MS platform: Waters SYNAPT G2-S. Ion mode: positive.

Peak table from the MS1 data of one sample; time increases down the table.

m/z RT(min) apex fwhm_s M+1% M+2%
223.900 0.83 8.6e1 9 - -
126.966 0.88 4.5e2 25 - -
213.883 0.88 2.8e2 10 - -
142.954 0.88 2.6e2 20 - -
131.076 0.88 2.2e2 28 - -
93.967 0.88 1.9e2 19 - -
122.054 0.88 1.8e2 37 - -
86.946 0.88 1.7e2 47 - -
187.122 0.88 1.2e2 6 - -
261.906 0.88 1.0e2 10 - -
162.932 0.90 7.7e1 10 - -
138.958 0.92 1.6e2 9 - -
168.950 0.92 1.4e2 9 - -
154.985 0.92 1.3e2 9 - -
209.979 0.92 9.0e1 15 - -
111.961 0.94 4.2e2 6 - -
284.235 0.94 1.8e2 65 - -
135.986 0.94 1.7e2 41 - -
179.984 0.94 1.2e2 11 - -
181.105 0.96 3.1e2 12 - -
201.884 0.96 3.1e2 17 - -
173.074 0.96 1.7e2 10 - -
192.144 0.96 1.4e2 15 - -
96.930 0.96 1.2e2 16 - -
193.914 0.96 1.2e2 24 - -
172.127 0.96 1.2e2 18 - -
242.888 0.98 2.8e2 20 - -
177.123 0.98 2.0e2 5 - -
301.081 0.98 1.3e2 14 - -
90.895 0.98 1.1e2 7 - -
161.091 1.00 2.4e2 6 - -
141.930 1.00 2.0e2 14 - -
384.272 1.00 1.2e2 20 - -
98.964 1.02 3.8e2 21 - -
134.937 1.02 3.3e2 12 - -
178.906 1.02 1.9e2 10 - -
199.147 1.02 1.8e2 14 - -
192.938 1.04 3.5e2 12 - -
262.857 1.04 3.2e2 5 - -
112.962 1.04 3.2e2 18 - -
241.882 1.04 2.7e2 19 - -
279.862 1.04 2.4e2 18 - -
223.904 1.04 1.9e2 10 - -
194.933 1.04 1.5e2 16 - -
110.002 1.08 4.1e2 8 - -
246.862 1.08 3.7e2 15 - -
213.887 1.08 1.9e2 17 - -
260.935 1.08 1.3e2 20 - -
86.947 1.08 1.2e2 9 - -
192.946 1.11 3.8e2 18 - -
186.896 1.11 2.2e2 15 - -
279.867 1.11 2.0e2 13 - -
219.932 1.11 1.9e2 12 - -
226.896 1.11 1.8e2 12 - -
125.982 1.11 1.6e2 18 - -
176.980 1.13 1.6e2 57 - -
367.269 1.13 1.5e2 24 - -
407.240 1.13 8.7e1 14 - -
190.930 1.15 2.5e2 13 - -
136.916 1.15 1.8e2 6 - -
186.936 1.15 1.5e2 17 - -
240.890 1.17 1.9e2 15 - -
116.023 1.17 1.5e2 25 - -
152.974 1.17 1.1e2 11 - -
161.008 1.19 4.5e2 19 - -
229.137 1.19 2.0e2 19 - -
250.955 1.19 1.5e2 13 - -
296.908 1.19 1.5e2 18 - -
217.855 1.19 1.3e2 20 - -
102.086 1.22 4.6e2 8 - -
85.022 1.22 3.2e2 6 - -
181.928 1.22 2.9e2 13 - -
120.005 1.22 1.8e2 12 - -
89.064 1.22 1.4e2 15 - -
382.280 1.22 7.8e1 9 - -
111.962 1.24 3.8e2 10 - -
136.925 1.24 3.7e2 19 - -
114.960 1.24 3.6e2 19 - -
105.027 1.24 1.9e2 26 - -
391.264 1.24 1.8e2 10 - -
189.934 1.24 1.4e2 34 - -
172.128 1.29 2.3e2 10 - -
150.908 1.29 1.7e2 10 - -
138.984 1.29 1.7e2 39 - -
135.984 1.29 1.2e2 8 - -
182.958 1.32 3.8e2 29 - -
90.897 1.32 3.5e2 4 - -
78.978 1.32 1.8e2 29 - -
197.124 1.32 1.5e2 6 - -
192.143 1.32 1.4e2 14 - -
179.986 1.32 1.3e2 15 - -
129.928 1.32 1.2e2 13 - -
170.091 1.34 2.1e2 57 - -
174.950 1.34 1.7e2 4 - -
231.136 1.34 1.1e2 10 - -
118.079 1.34 2.7e2 4 - -
236.936 1.34 2.4e2 6 - -
281.101 1.34 1.5e2 23 - -
114.965 1.34 1.5e2 10 - -
293.109 1.36 2.6e2 6 - -
140.955 1.36 1.2e2 17 - -
220.933 1.36 1.0e2 21 - -
262.862 1.36 9.0e1 12 - -
192.156 1.38 4.5e2 15 - -
183.109 1.38 3.7e2 14 - -
204.114 1.38 2.2e2 18 - -
219.935 1.38 1.6e2 21 - -
138.959 1.38 1.4e2 13 - -
250.116 1.38 1.1e2 5 - -
218.930 1.38 9.3e1 10 - -
140.990 1.38 9.0e1 7 - -
116.969 1.40 2.9e2 19 - -
284.240 1.40 2.6e2 14 - -
124.950 1.40 2.1e2 16 - -
88.974 1.40 1.0e2 10 - -
167.911 1.40 1.0e2 6 - -
140.960 1.42 2.9e2 15 - -
246.861 1.42 2.6e2 37 - -
112.960 1.42 2.2e2 5 - -
101.957 1.42 1.5e2 45 - -
91.047 1.42 1.3e2 22 - -
151.071 1.42 1.2e2 6 - -
413.269 1.44 2.0e2 14 - -
124.966 1.44 1.9e2 16 - -
223.907 1.44 1.9e2 7 - -
168.950 1.46 2.4e2 11 - -
162.931 1.46 2.1e2 10 - -
166.953 1.46 2.0e2 11 - -
137.959 1.51 4.0e2 30 - -
154.976 1.51 2.5e2 20 - -
208.941 1.51 1.4e2 26 - -
242.889 1.51 1.2e2 12 - -
126.965 1.53 4.1e2 30 - -
172.128 1.53 1.8e2 5 - -
97.955 1.53 1.5e2 12 - -
383.264 1.53 1.4e2 16 - -
114.954 1.53 1.3e2 16 - -
195.910 1.55 4.3e2 26 - -
141.977 1.55 3.3e2 16 - -
413.277 1.57 3.1e2 19 - -
98.964 1.57 2.9e2 6 - -
135.987 1.57 1.4e2 21 - -
192.940 1.59 2.4e2 11 - -
168.010 1.59 1.9e2 20 - -
261.907 1.59 1.6e2 25 - -
229.139 1.59 1.6e2 11 - -
93.968 1.59 1.5e2 35 - -
182.186 1.59 1.0e2 10 - -
142.959 1.61 3.0e2 11 - -
197.126 1.61 2.7e2 22 - -
391.268 1.61 1.7e2 28 - -
179.060 1.61 1.4e2 15 - -
285.240 1.61 1.0e2 10 - -
184.989 1.63 2.5e2 22 - -
192.144 1.63 2.1e2 15 - -
189.936 1.63 1.5e2 9 - -
134.937 1.65 3.4e2 12 - -
223.904 1.65 2.2e2 4 - -
111.086 1.65 2.0e2 10 - -
168.993 1.65 1.4e2 11 - -
281.098 1.65 1.2e2 11 - -
192.937 1.67 2.4e2 20 - -
136.916 1.67 2.1e2 21 - -
103.950 1.67 1.5e2 12 - -
182.958 1.71 3.7e2 9 - -
156.037 1.71 3.7e2 23 - -
140.963 1.71 1.7e2 16 - -
172.130 1.71 1.2e2 11 - -
163.033 1.71 1.1e2 32 - -
127.974 1.73 4.3e2 21 - -
152.975 1.73 4.0e2 8 - -
194.114 1.73 3.6e2 24 - -
193.927 1.73 3.3e2 23 - -
166.954 1.73 2.5e2 12 - -
213.886 1.73 1.9e2 23 - -
124.950 1.75 1.6e2 6 - -
383.264 1.75 1.5e2 6 - -
223.903 1.77 1.9e2 20 - -
177.123 1.77 1.1e2 12 - -
159.112 1.77 1.0e2 16 - -
86.946 1.79 2.9e2 6 - -
98.980 1.79 1.4e2 7 - -
317.049 1.79 1.2e2 16 - -
429.251 1.81 2.3e2 16 - -
194.950 1.81 1.6e2 8 - -
240.885 1.81 9.6e1 10 - -
141.978 1.84 2.9e2 29 - -
142.956 1.84 2.4e2 7 - -
258.887 1.84 1.9e2 9 - -
109.963 1.84 1.3e2 18 - -
280.872 1.84 1.1e2 7 - -
186.996 1.84 1.0e2 10 - -
197.124 1.86 2.4e2 7 - -
151.917 1.86 2.2e2 28 - -
112.963 1.86 1.8e2 14 - -
116.926 1.86 1.2e2 12 - -
125.980 1.87 3.9e2 8 - -
154.977 1.87 2.7e2 13 - -
135.075 1.87 2.6e2 11 - -
347.819 1.87 1.3e2 17 - -
